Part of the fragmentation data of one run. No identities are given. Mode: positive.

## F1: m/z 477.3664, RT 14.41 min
dominant (> 30 %): 337.0590 417.2626 445.3635 459.2120 460.2009 | intermediate (5–30 %): 351.1176 357.1588 392.9485 394.6920 399.3846 409.2511 419.3572 441.2709 444.7451

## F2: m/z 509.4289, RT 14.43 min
dominant (> 30 %): 356.1876 | intermediate (5–30 %): 154.0315 357.1988 478.3459 | minor (≤ 5 %): 123.0778 394.1744 411.2084 419.3240 451.1609 479.3563 490.4677 491.4268 492.2520

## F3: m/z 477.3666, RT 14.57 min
dominant (> 30 %): 337.1951 445.4207 459.3216 460.2794 | intermediate (5–30 %): 197.1736 310.3363 319.2502 357.2399 391.9447 403.2845 413.2126 417.1256 418.7969 446.3685

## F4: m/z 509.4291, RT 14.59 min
dominant (> 30 %): 356.3026 478.3606 | intermediate (5–30 %): 154.0744 | minor (≤ 5 %): 123.0311 155.1457 227.0884 357.3599 425.1036 449.5299 451.4940 479.3901 490.5347 491.4106 492.4230

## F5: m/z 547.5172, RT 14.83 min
dominant (> 30 %): 210.0912 227.1003 530.4037 | minor (≤ 5 %): 210.9028 512.4510 513.3914 529.4086

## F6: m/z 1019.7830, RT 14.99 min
dominant (> 30 %): 879.4942 903.5985 959.4299 983.6632 1019.7770 | intermediate (5–30 %): 400.9431 591.4028 883.4387 934.4942 935.3669 937.6414 960.4011 961.6528 1001.3745

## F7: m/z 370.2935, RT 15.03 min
dominant (> 30 %): 123.0535 154.1190 | intermediate (5–30 %): 199.1609 215.1157 217.1179 233.2775 243.1768 259.2801 339.2651 | minor (≤ 5 %): 121.0464 161.1771 247.2135 257.2768 288.3553

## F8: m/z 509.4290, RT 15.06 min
dominant (> 30 %): 356.2739 509.4312 | intermediate (5–30 %): 154.0672 357.3316 478.3731 | minor (≤ 5 %): 123.0949 129.0718 154.8759 422.3554 449.1133 479.4587 491.5175 492.3277

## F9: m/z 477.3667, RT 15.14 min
dominant (> 30 %): 441.3216 445.3467 459.1768 460.2495 | intermediate (5–30 %): 235.1342 263.8374 310.3388 337.2754 395.1171 409.2560 419.1270 420.2434 421.2094 427.2952

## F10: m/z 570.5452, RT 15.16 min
dominant (> 30 %): 225.1882 272.3014 | intermediate (5–30 %): 121.0470 123.0104 134.9850 137.0459 149.1160 163.0832 254.2873 328.3434 371.2991 496.4971 553.4244 | minor (≤ 5 %): 153.0896

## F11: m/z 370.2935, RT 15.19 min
dominant (> 30 %): 123.0536 199.0975 | intermediate (5–30 %): 98.1268 121.1063 217.1377 311.3281 339.1903 | minor (≤ 5 %): 95.0983 135.1275 147.0968 244.2315 247.1962 258.3065 283.3055

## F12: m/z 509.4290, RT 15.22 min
dominant (> 30 %): 356.1799 | intermediate (5–30 %): 154.0117 357.1836 478.3245 | minor (≤ 5 %): 123.0635 155.1085 338.3108 452.0176 479.4516 490.7119 491.4409 492.3286

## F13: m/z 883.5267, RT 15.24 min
dominant (> 30 %): 282.9697 601.4412 623.4550 | intermediate (5–30 %): 641.5341 883.5138 | minor (≤ 5 %): 264.9547 283.7767 441.2532 721.5950 740.6006 798.3870 801.5835 823.4515 865.5338

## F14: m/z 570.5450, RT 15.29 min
dominant (> 30 %): 225.2059 272.2943 | intermediate (5–30 %): 121.0833 123.0176 134.9846 137.0416 149.0619 207.1039 254.2646 271.3348 328.3151 496.4850 553.4052 | minor (≤ 5 %): 514.3668

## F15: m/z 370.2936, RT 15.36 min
dominant (> 30 %): 123.0342 154.0705 199.1582 | intermediate (5–30 %): 95.0507 98.0755 147.0042 161.1974 217.1476 339.3423 | minor (≤ 5 %): 203.1999 215.0708 233.1444 288.3089 311.2950

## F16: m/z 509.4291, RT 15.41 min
dominant (> 30 %): 154.1195 356.1812 | intermediate (5–30 %): 478.3066 491.4241 | minor (≤ 5 %): 122.9335 357.2335 449.2126 451.3446 479.3721 490.4028 492.3631 500.8336

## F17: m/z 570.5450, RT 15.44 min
dominant (> 30 %): 225.1291 272.2354 | intermediate (5–30 %): 123.0933 134.9948 137.0369 148.9806 254.2274 328.2550 496.4016 514.2642 | minor (≤ 5 %): 120.9996 207.1931 513.1564 553.4109

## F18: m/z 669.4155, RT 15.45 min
dominant (> 30 %): 499.2380 555.2990 | intermediate (5–30 %): 124.9541 232.8748 291.0992 380.2347

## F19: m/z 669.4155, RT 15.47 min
dominant (> 30 %): 611.2684 651.0717 | intermediate (5–30 %): 283.3276 311.2635 553.2081 584.2399 585.2031 587.5097 592.6204 606.2297 609.1894 637.4653 639.2430 652.3844

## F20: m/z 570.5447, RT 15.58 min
dominant (> 30 %): 225.1633 272.2914 | intermediate (5–30 %): 121.0614 123.0634 135.0635 137.1271 149.0892 207.1755 254.2675 328.3389 496.4786 | minor (≤ 5 %): 151.0276 153.0586 514.4325

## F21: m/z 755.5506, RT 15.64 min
dominant (> 30 %): 184.0729 | intermediate (5–30 %): 185.0765 514.4583 570.5453 638.4498 | minor (≤ 5 %): 124.9994 146.9814 697.5222

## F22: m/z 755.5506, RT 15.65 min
dominant (> 30 %): 570.4365 | intermediate (5–30 %): 183.9818 697.4185 | minor (≤ 5 %): 184.9922

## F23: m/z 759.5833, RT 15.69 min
dominant (> 30 %): 697.4958 699.5747 700.5229 701.5299 741.5884 | intermediate (5–30 %): 281.1561 420.3415 502.3824 504.3036 570.6485 572.6608 574.6085 638.5958 742.6646

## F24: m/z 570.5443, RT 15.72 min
dominant (> 30 %): 225.1642 272.3153 | intermediate (5–30 %): 121.0146 123.0599 135.0255 137.0752 149.1367 254.2882 328.3656 | minor (≤ 5 %): 151.1023 153.0563 158.1353 163.1125 207.1607

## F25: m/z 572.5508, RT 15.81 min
dominant (> 30 %): 225.1762 226.2111 272.2688 273.3136 | intermediate (5–30 %): 121.0939 123.0393 135.0699 136.0706 149.0978 254.3149 255.3026 328.3356 329.3246 497.5430

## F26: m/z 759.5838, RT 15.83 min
dominant (> 30 %): 570.7193 574.5012 636.5956 683.5331 699.4512 700.5021 730.6754 741.5718 742.3771 | intermediate (5–30 %): 499.4257 619.1288 638.0461 681.6779 701.5198

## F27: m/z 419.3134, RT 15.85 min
dominant (> 30 %): 127.0401 148.9779 275.1068 293.1088 | intermediate (5–30 %): 71.0691 85.0714 | minor (≤ 5 %): 167.0991 272.7599 275.7700 401.3273

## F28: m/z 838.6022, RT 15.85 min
dominant (> 30 %): 184.0730 214.9389 250.9152 457.1621 504.2372 610.5385 | intermediate (5–30 %): 158.9130 232.9488 268.9225 370.4161 475.1287 522.2040 599.9502 728.4434

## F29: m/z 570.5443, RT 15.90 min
dominant (> 30 %): 225.1418 272.2519 | intermediate (5–30 %): 135.0094 136.8265 149.0353 254.2680 271.2879 328.2968 496.4915 | minor (≤ 5 %): 121.1069 123.0059 151.0465 172.1677 207.1539

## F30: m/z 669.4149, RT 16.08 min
dominant (> 30 %): 611.3677 | intermediate (5–30 %): 545.4630 | minor (≤ 5 %): 369.2323 431.4837 469.4246 477.4641 544.5087 548.5858 571.6046 579.7128 624.1547 638.3744 639.8044 650.2960

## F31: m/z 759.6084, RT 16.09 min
dominant (> 30 %): 576.5139 621.1584 700.4904 701.4742 723.4959 741.5688 | intermediate (5–30 %): 487.2598 488.3342 500.4554 618.4217 699.5917 724.6926 730.4557 742.5485

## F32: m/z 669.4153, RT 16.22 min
dominant (> 30 %): 611.3986 | intermediate (5–30 %): 255.3156 325.1253 427.2387 483.5520 487.3909 543.5719 545.5286 555.3077 577.5972 619.4350 620.2579 632.5691 651.3632

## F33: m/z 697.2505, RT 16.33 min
dominant (> 30 %): 262.2527 514.4582 638.4498 | intermediate (5–30 %): 146.9814 250.2521 263.2556 315.1718 443.2352 | minor (≤ 5 %): 164.9346 261.2481 400.4880 470.5114 528.7411 601.3098

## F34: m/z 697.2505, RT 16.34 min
dominant (> 30 %): 638.4011 | intermediate (5–30 %): 516.4883 517.4700 679.3995 680.4135 | minor (≤ 5 %): 443.2058 514.4680 518.4105 534.5839 535.4779 599.5052 612.5184 653.2916 678.5222

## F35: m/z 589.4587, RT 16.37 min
dominant (> 30 %): 531.3768 571.3742 | intermediate (5–30 %): 295.3192 307.2877 309.1681 319.3541 430.2864 453.3683 462.8936 515.3643 529.2123 554.1100 557.4831 570.3734

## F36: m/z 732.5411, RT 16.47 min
dominant (> 30 %): 184.0133 | intermediate (5–30 %): 185.0151 186.0244

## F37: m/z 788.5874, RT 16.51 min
dominant (> 30 %): 184.0727 | intermediate (5–30 %): 502.3320 | minor (≤ 5 %): 119.1500 156.9821 176.1496 206.0923 262.2536 650.3032 717.7531

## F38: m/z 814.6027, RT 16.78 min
dominant (> 30 %): 184.0728 631.4680 | intermediate (5–30 %): 146.9813 461.3030 609.4851 658.1000 796.5973 | minor (≤ 5 %): 159.0860 255.8593 414.2142 474.8933 635.4965 677.9870 731.3683

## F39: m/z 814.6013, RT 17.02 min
dominant (> 30 %): 629.4470 | intermediate (5–30 %): 627.4473 628.4891 756.4415 | minor (≤ 5 %): 342.3163 755.3651

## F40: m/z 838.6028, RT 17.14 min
dominant (> 30 %): 653.4523 | intermediate (5–30 %): 778.4255 780.4798 | minor (≤ 5 %): 341.4169 502.3076 524.3000 654.0766 761.8757 779.4346 802.4817 803.5745

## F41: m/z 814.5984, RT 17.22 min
dominant (> 30 %): 629.5248 | intermediate (5–30 %): 627.5336 628.5750 673.4924 756.4677 | minor (≤ 5 %): 342.3083 502.3511 754.4257

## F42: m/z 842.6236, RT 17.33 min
dominant (> 30 %): 784.5641 804.5141 | intermediate (5–30 %): 464.3116 502.3188 600.2137 771.3921 783.4236 805.5718 806.5236 | minor (≤ 5 %): 515.2434 562.3098 657.4654 824.5662 828.5734

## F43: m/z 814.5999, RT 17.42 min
dominant (> 30 %): 629.4592 | intermediate (5–30 %): 627.4697 628.4706 756.4406 | minor (≤ 5 %): 184.0291 342.2268 673.4061 755.3380 796.6017 797.5768

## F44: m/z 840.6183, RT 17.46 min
dominant (> 30 %): 654.9024 655.5264 780.4943 781.5018 782.5208 | intermediate (5–30 %): 183.9839 500.2387 502.3439 504.0476 653.9951 657.4505 753.4902 805.4314 840.6125

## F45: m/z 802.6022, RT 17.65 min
dominant (> 30 %): 184.0729 619.4614 619.5313 | intermediate (5–30 %): 146.9817 158.8540 389.4744 444.2129 445.2241 502.3317 597.1399 683.4564 720.4545 733.3378 763.9540

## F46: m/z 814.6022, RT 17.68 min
dominant (> 30 %): 629.4349 756.5274 | intermediate (5–30 %): 627.4393 628.5014 | minor (≤ 5 %): 184.0326 673.5092 754.4100 755.5773 771.4391 796.5698 797.4627

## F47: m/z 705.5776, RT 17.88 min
dominant (> 30 %): 184.0728 | intermediate (5–30 %): 185.0764 186.0771 | minor (≤ 5 %): 124.9994

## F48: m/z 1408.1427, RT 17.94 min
dominant (> 30 %): 703.6573 704.5456 886.6604 887.5851 | intermediate (5–30 %): 705.5051 888.5282 | minor (≤ 5 %): 367.1279 685.5854 686.5994 706.5215 717.5576 718.5689 807.6361 889.5353

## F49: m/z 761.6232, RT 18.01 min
dominant (> 30 %): 184.0344 599.5077 703.5474 743.6331 744.7426 | intermediate (5–30 %): 504.3932 526.4143 528.4170 620.2601 634.3607 702.6144 705.3367 719.5666 726.7720

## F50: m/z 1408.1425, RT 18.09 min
dominant (> 30 %): 703.5074 704.5068 886.5116 887.5413 | intermediate (5–30 %): 705.4783 888.5430 | minor (≤ 5 %): 367.0415 685.5208 686.5311 717.5197 718.5742 806.6425 807.6041

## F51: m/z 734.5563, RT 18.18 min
dominant (> 30 %): 183.9581 | intermediate (5–30 %): 184.9714 185.9601

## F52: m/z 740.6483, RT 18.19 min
dominant (> 30 %): 183.9656 | intermediate (5–30 %): 184.9432 185.9630 710.6697 722.5524 | minor (≤ 5 %): 520.4029 555.4338 599.4144 721.6833

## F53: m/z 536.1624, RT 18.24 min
dominant (> 30 %): 149.0445 281.0505 299.0608 415.0357 | intermediate (5–30 %): 147.0653 221.0839 223.0633 326.9649 341.0170 344.9755 359.0278 | minor (≤ 5 %): 167.0552 239.0945 503.1064

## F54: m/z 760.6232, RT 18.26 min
dominant (> 30 %): 184.0729 577.5616 701.5535 | intermediate (5–30 %): 146.9814 185.0764 | minor (≤ 5 %): 124.9995 186.0772 537.5689 555.5803 576.5566 760.6278

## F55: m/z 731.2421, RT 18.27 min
dominant (> 30 %): 183.9896 | intermediate (5–30 %): 184.9884 682.0935 712.4319 | minor (≤ 5 %): 237.0257 681.1271

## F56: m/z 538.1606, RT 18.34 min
dominant (> 30 %): 147.0652 149.0444 281.0503 282.0509 283.0475 299.0608 301.0583 417.0334 | intermediate (5–30 %): 151.0412 221.0839 300.0611 328.9622 343.0145 346.9731

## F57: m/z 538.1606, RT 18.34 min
dominant (> 30 %): 505.0652 521.1119 | intermediate (5–30 %): 281.0492 282.0509 283.0481 520.3641 | minor (≤ 5 %): 298.9499 301.0460 504.1212

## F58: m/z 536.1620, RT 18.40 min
dominant (> 30 %): 149.0446 281.0507 299.0610 415.0359 | intermediate (5–30 %): 147.0654 221.0840 223.0634 326.9651 341.0172 344.9757 359.0275 | minor (≤ 5 %): 167.0551 355.0687 503.1067

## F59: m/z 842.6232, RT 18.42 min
dominant (> 30 %): 657.5347 784.5876 804.4487 805.4976 | intermediate (5–30 %): 605.5875 783.5098 | minor (≤ 5 %): 184.0161 478.3041 504.3088 526.3893 606.5547 655.4741 656.5201 782.5163

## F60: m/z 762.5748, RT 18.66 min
dominant (> 30 %): 184.0730 185.0766 186.0774 | intermediate (5–30 %): 187.0810 | minor (≤ 5 %): 124.9995 188.0815

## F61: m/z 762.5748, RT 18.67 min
dominant (> 30 %): 184.0070 184.9951 185.9734 | intermediate (5–30 %): 187.0456 | minor (≤ 5 %): 166.0799 188.0341 500.2658

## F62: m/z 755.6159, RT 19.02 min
dominant (> 30 %): 184.0729 | intermediate (5–30 %): 185.0764 186.0771 755.6193 | minor (≤ 5 %): 124.9995

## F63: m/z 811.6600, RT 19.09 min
dominant (> 30 %): 183.9698 753.4774 | intermediate (5–30 %): 184.9201 | minor (≤ 5 %): 185.9528

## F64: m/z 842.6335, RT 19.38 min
dominant (> 30 %): 783.3798 784.6264 | intermediate (5–30 %): 184.0884 550.3690 657.6612 | minor (≤ 5 %): 462.3424 528.4257 656.9964 659.2667 701.4097 790.6363 806.8701 810.7158 825.5037

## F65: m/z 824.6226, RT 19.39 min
dominant (> 30 %): 184.0729 | intermediate (5–30 %): 185.0770 198.0880 824.6111 | minor (≤ 5 %): 92.8967 137.8742 186.0767 256.1240 322.0608 339.7167 667.2259 738.7088 742.8972 765.4675

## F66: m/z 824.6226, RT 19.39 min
dominant (> 30 %): 184.0502 544.3376 765.4627 766.5073 | intermediate (5–30 %): 185.0551 462.2891 641.0495 713.4481 764.5361 788.6299 792.5841 806.6463 807.6266 808.4422

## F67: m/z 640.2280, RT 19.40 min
dominant (> 30 %): 237.0653 | intermediate (5–30 %): 311.0829 371.0916 385.0747 | minor (≤ 5 %): 206.9809 223.0672 237.8282 355.0444 369.0632 445.2030 459.1330 519.1310 533.1020

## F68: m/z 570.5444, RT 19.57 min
dominant (> 30 %): 225.1049 272.2066 | intermediate (5–30 %): 121.0618 123.0274 134.9953 136.9963 149.0743 254.1883 271.2766 328.2220 496.4352 553.3616 | minor (≤ 5 %): 158.0449 207.1133

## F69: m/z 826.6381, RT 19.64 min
dominant (> 30 %): 641.5572 767.3864 768.5491 808.5295 | intermediate (5–30 %): 183.9821 279.2998 462.3121 463.6539 464.3419 540.3515 783.5664 794.7900 796.8455 801.5071

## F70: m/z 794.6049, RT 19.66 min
dominant (> 30 %): 184.0267 735.4260 | intermediate (5–30 %): 611.4818 | minor (≤ 5 %): 184.8696 508.3360 736.1622

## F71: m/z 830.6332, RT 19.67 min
dominant (> 30 %): 184.0728 647.5573 | intermediate (5–30 %): 146.9811 185.0757 445.2690 646.5518 771.5525 | minor (≤ 5 %): 381.0326 502.3394 625.5292 625.5920 626.4269 691.1858 778.2866

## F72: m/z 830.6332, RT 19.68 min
dominant (> 30 %): 771.5457 | intermediate (5–30 %): 647.5323 770.5687 772.5378 794.5566 | minor (≤ 5 %): 184.2102 504.4076 526.4255 550.2142 764.7488 790.6307 791.6591 798.5563 812.5966

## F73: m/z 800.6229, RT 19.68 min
dominant (> 30 %): 184.0381 520.3689 742.5324 | intermediate (5–30 %): 185.0353 186.0571 464.3986 490.4384 491.4146 585.6254 676.5565 741.5331 768.5814 770.9426 771.7355

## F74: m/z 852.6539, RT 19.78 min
dominant (> 30 %): 794.5899 | intermediate (5–30 %): 184.0219 490.4994 578.5131 669.6239 711.4717 792.7159 793.5823 802.4755 816.6390 817.7076 820.7713 832.6655 833.5641

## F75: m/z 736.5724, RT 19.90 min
dominant (> 30 %): 184.0729 | intermediate (5–30 %): 185.0765 186.0773 | minor (≤ 5 %): 124.9995

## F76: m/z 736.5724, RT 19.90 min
dominant (> 30 %): 183.9981 | intermediate (5–30 %): 185.0150 186.0260

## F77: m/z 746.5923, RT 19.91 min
dominant (> 30 %): 184.0268 703.4323 | intermediate (5–30 %): 185.0372 186.0393 605.4874 | minor (≤ 5 %): 386.2496 463.2344 481.2036 623.5399

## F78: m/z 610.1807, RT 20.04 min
dominant (> 30 %): 221.0839 355.0689 | intermediate (5–30 %): 147.0653 149.0445 239.0946 266.9984 281.0506 285.0091 299.0609 400.9837 415.0357 | minor (≤ 5 %): 326.9649 344.9756 418.9943

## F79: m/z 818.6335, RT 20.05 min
dominant (> 30 %): 760.5861 | intermediate (5–30 %): 184.0127 759.5784 | minor (≤ 5 %): 478.3976 526.4740 677.7323 758.4938 788.6837

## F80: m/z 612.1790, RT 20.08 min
dominant (> 30 %): 221.0838 355.0689 356.0698 357.0669 | intermediate (5–30 %): 149.0445 223.0802 266.9984 268.9954 281.0504 283.0475 285.0092 287.0060 402.9811 417.0332

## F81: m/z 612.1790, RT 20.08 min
dominant (> 30 %): 355.0530 356.0641 357.0427 | intermediate (5–30 %): 221.0491 579.0071 | minor (≤ 5 %): 223.0522 267.0270 281.0396 282.0085 283.0380 371.1422 372.1083 373.0473 595.1212

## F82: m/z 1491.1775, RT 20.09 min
dominant (> 30 %): 731.5479 760.5253 943.5447 | intermediate (5–30 %): 774.6344 | minor (≤ 5 %): 713.6688 745.6301 863.6488 914.6475 1432.1212

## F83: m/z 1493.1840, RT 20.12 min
dominant (> 30 %): 184.0727 | intermediate (5–30 %): 124.9995 185.0766 | minor (≤ 5 %): 98.9839 186.0789

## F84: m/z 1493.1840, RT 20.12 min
dominant (> 30 %): 731.5436 732.5790 760.5447 761.5867 762.6368 943.5314 944.5889 945.5768 | intermediate (5–30 %): 733.5781 774.6705 775.5942 776.6558 | minor (≤ 5 %): 746.7104 1434.1266

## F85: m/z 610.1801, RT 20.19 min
dominant (> 30 %): 221.0838 281.0505 355.0688 | intermediate (5–30 %): 147.0652 149.0445 239.0946 266.9984 285.0089 299.0606 326.9652 400.9835 415.0354 | minor (≤ 5 %): 344.9753 418.9941

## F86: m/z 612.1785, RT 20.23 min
dominant (> 30 %): 221.0837 355.0686 356.0697 357.0669 | intermediate (5–30 %): 147.0652 149.0444 223.0797 266.9979 268.9951 281.0502 283.0475 285.0089 287.0063 402.9815

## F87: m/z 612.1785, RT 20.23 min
dominant (> 30 %): 354.9733 355.9958 356.9839 | intermediate (5–30 %): 373.0961 579.0620 | minor (≤ 5 %): 221.0371 223.0953 268.9155 281.0471 281.9253 282.9821 371.0372 416.9723 595.0615

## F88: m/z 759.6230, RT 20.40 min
dominant (> 30 %): 184.0239 | intermediate (5–30 %): 185.0288 186.0119 741.5613

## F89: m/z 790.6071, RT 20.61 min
dominant (> 30 %): 184.0729 185.0764 186.0772 | intermediate (5–30 %): 187.0807 | minor (≤ 5 %): 124.9995 127.0037

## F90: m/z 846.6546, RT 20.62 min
dominant (> 30 %): 183.9993 788.5448 808.4828 809.5695 | intermediate (5–30 %): 787.4753 807.8245 | minor (≤ 5 %): 534.3328 660.6351 661.5192 663.6619 761.4373 810.2672 814.8105 828.8359

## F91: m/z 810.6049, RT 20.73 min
dominant (> 30 %): 183.9767 750.4097 751.3819 | intermediate (5–30 %): 626.4370 627.4794 749.4241 | minor (≤ 5 %): 184.9647 625.3989 630.5324 791.5911 792.5447

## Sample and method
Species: Homo sapiens
Mass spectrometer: LTQ Velos ETD
Clinical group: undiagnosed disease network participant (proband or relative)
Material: blood plasma
Method: LC-MS/MS lipidomics positive mode
Study: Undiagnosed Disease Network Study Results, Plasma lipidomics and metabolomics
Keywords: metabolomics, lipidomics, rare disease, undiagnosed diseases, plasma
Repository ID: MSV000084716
